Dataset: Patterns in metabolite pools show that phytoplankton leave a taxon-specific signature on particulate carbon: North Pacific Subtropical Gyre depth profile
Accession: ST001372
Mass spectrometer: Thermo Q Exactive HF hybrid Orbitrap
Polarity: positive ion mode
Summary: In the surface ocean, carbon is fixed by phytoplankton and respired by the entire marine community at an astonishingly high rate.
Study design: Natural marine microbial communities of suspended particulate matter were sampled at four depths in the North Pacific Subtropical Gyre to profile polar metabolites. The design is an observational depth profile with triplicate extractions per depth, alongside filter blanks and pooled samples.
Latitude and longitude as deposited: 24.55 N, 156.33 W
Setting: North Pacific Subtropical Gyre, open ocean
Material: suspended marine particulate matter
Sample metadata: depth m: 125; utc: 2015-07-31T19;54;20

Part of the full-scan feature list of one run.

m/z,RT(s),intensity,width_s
103.076,1,7.7e4,4
299.062,1,1.1e5,4
105.070,1,8.4e4,5
115.076,1,6.0e4,2
116.115,1,5.2e4,2
91.055,2,4.1e5,5
107.050,2,1.6e5,5
97.029,2,8.9e4,16
145.122,2,2.9e4,4
187.127,2,2.4e5,5
228.232,2,1.8e5,4
219.174,2,5.9e4,5
221.043,2,5.4e4,4
217.082,2,4.8e4,5
125.060,2,3.7e4,2
427.172,2,3.5e4,1
149.060,2,2.9e4,2
199.181,2,2.5e5,4
113.060,2,2.1e5,25
198.185,2,2.0e5,6
220.051,2,1.5e5,5
228.105,2,1.1e5,5
142.000,2,7.4e4,4
217.097,2,7.2e4,5
286.129,2,6.0e4,3
282.222,2,3.2e4,1
214.322,2,3.1e4,3
213.284,3,1.9e5,5
159.027,3,1.9e5,5
207.033,3,1.4e5,4
393.291,3,1.2e5,5
118.069,3,9.9e4,16
222.653,3,7.7e4,5
144.138,3,4.3e4,2
240.105,3,4.3e4,4
121.059,3,4.3e4,3
202.123,3,3.6e4,2
189.139,3,3.8e4,3
188.130,3,3.4e4,2
229.236,3,2.9e4,4
